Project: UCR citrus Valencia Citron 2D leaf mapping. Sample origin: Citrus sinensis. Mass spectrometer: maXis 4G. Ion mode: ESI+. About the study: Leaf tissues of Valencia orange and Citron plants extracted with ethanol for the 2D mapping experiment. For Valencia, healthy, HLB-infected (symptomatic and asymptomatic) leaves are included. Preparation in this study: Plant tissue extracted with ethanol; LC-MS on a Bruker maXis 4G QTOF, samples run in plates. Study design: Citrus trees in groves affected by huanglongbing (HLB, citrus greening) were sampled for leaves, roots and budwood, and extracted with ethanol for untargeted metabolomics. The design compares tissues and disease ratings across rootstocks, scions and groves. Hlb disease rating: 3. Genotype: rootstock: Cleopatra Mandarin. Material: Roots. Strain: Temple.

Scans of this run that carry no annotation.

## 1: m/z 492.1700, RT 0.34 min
peakList = [(121.0634,0.589),(122.0667,0.043),(138.0899,0.090),(193.0342,0.034),(300.1430,1.000),(301.1468,0.173),(407.0270,0.054)]

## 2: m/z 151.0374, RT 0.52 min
peakList = [(77.0369,0.046),(95.0476,0.095),(107.0560,0.062),(114.0843,0.052),(121.0640,0.435),(122.0682,0.039),(123.0443,0.603),(124.0433,0.025),(128.0164,0.046),(131.9989,0.161),(133.0290,0.066),(136.0843,0.041),(140.0153,0.041),(146.0313,0.184),(151.0396,1.000)]

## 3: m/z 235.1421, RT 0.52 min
peakList = [(132.9561,0.091),(146.0605,0.168),(147.0426,0.103),(148.0359,0.108),(151.0403,0.082),(158.0600,0.103),(159.0061,0.138),(164.9642,0.112),(172.9763,0.095),(174.0725,0.164),(176.0710,0.487),(183.0920,0.164),(187.0190,0.112),(188.0829,0.108),(192.9696,0.203),(199.0568,0.203),(211.0544,0.103),(213.1278,0.108),(213.9245,0.138),(214.0585,0.155),(216.0308,0.172),(217.1117,0.129),(222.0343,0.095),(223.0076,0.147),(223.0375,0.095),(231.9510,0.147),(233.0764,0.142),(235.1402,1.000)]

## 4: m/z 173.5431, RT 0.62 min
peakList = [(97.0257,0.036),(98.0244,0.071),(106.9875,0.041),(119.0179,0.047),(128.0243,0.057),(129.0450,0.053),(133.0065,0.047),(137.0311,0.071),(140.0203,0.073),(142.9987,0.055),(153.0309,0.071),(157.0432,0.047),(158.0015,0.067),(161.1518,0.077),(162.0360,0.205),(163.0361,0.065),(170.9972,0.039),(171.0402,1.000)]

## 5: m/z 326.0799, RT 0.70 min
peakList = [(85.0295,0.060),(112.9878,0.038),(121.0286,0.123),(145.0480,0.063),(151.0323,0.134),(159.1147,0.037),(179.0255,0.129),(190.0829,0.067),(195.0164,0.048),(202.1022,0.041),(223.0161,0.467),(227.0079,0.040),(230.9807,0.037),(239.0079,0.068),(239.0696,0.045),(248.0744,0.038),(271.0952,0.060),(279.8484,0.044),(282.0905,0.426),(283.0835,0.096),(285.1103,0.044),(295.0600,0.039),(297.1000,0.044),(299.0104,0.039),(300.0575,0.039),(309.0652,0.037),(310.0793,0.055),(326.0793,1.000)]

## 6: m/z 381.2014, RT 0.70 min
peakList = [(121.0279,0.082),(122.0295,0.045),(131.0495,0.068),(152.0386,0.047),(156.0726,0.164),(160.0747,1.000),(161.0808,0.052),(165.0993,0.051),(168.0610,0.052),(184.0878,0.044),(212.9801,0.051),(225.0748,0.082),(227.0761,0.047),(275.0628,0.052),(284.0599,0.049),(285.0365,0.052),(287.1516,0.056),(321.0186,0.044),(322.1247,0.430),(323.1187,0.075),(324.0675,0.052),(325.7009,0.045),(338.0510,0.047),(339.0322,0.070),(347.1284,0.049),(362.0670,0.044),(379.1353,0.152),(381.2032,0.643)]

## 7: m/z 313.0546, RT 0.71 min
peakList = [(98.9735,0.070),(121.0272,1.000),(145.0434,0.068),(149.0573,0.251),(154.0499,0.068),(177.0580,0.076),(181.0620,0.079),(182.0746,0.152),(187.0756,0.079),(213.1163,0.070),(214.9922,0.082),(215.0750,0.093),(216.0470,0.073),(221.0008,0.101),(228.0871,0.085),(229.0283,0.079),(242.0260,0.076),(247.0132,0.079),(264.9780,0.099),(277.0736,0.079),(294.9785,0.073),(296.0386,0.079),(297.9528,0.079),(298.1293,0.085),(309.0096,0.068),(310.9083,0.070),(311.1414,0.118),(311.2465,0.110)]

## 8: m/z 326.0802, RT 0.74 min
peakList = [(121.0270,0.552),(127.0307,0.483),(131.0698,1.000),(145.0487,0.638),(151.0326,0.741),(161.0414,0.397),(161.0804,0.638),(173.0098,0.414),(173.0705,0.844),(179.0265,0.982),(183.0756,0.448),(195.0244,0.621),(203.0471,0.500),(208.0492,0.552),(210.1032,0.690),(223.0139,0.879),(240.0670,0.483),(244.0778,0.638),(269.1200,0.465),(282.1187,0.603),(284.0472,0.672),(285.1064,0.844),(291.0816,0.414),(296.9917,0.534),(297.1163,0.844),(306.0783,0.414),(324.1155,0.586),(324.1536,0.483)]

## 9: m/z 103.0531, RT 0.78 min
peakList = [(77.0362,0.031),(79.0147,0.037),(84.0123,0.018),(88.0229,0.114),(95.0531,0.022),(97.0256,0.025),(103.0531,1.000)]

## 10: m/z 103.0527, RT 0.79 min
peakList = [(77.0376,0.080),(79.0182,0.216),(95.0473,0.065),(98.0257,0.080),(103.0534,1.000)]

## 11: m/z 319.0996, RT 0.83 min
peakList = [(87.0450,0.143),(109.0319,0.136),(125.0143,0.075),(130.0666,0.177),(150.0552,0.088),(157.0468,0.085),(157.0658,0.082),(173.0679,0.143),(180.0786,0.078),(185.0504,0.099),(185.1161,0.109),(203.0549,0.133),(207.0628,0.112),(213.0077,0.088),(217.0456,0.085),(218.0425,0.078),(222.9742,0.099),(239.0331,0.085),(252.0905,0.105),(268.9266,0.099),(268.9901,0.095),(273.0945,0.163),(300.0678,0.085),(301.0495,0.163),(310.8919,0.092),(317.1973,0.085),(317.2541,0.078),(319.1000,1.000)]

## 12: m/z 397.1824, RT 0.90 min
peakList = [(119.0792,0.049),(121.0273,0.035),(147.0359,0.045),(159.1069,0.035),(168.0860,0.039),(176.1284,0.034),(179.1486,0.042),(201.0688,0.039),(215.0214,0.035),(219.0929,0.048),(223.0539,0.047),(233.9986,0.054),(267.0141,0.034),(279.0008,0.037),(294.9839,0.037),(299.0943,0.049),(302.9990,0.048),(304.0135,0.035),(329.0278,0.068),(337.0963,0.056),(338.1059,0.037),(345.0761,0.038),(346.1246,0.058),(356.3894,0.039),(361.0611,0.035),(383.1223,0.047),(384.8656,0.035),(397.1815,1.000)]
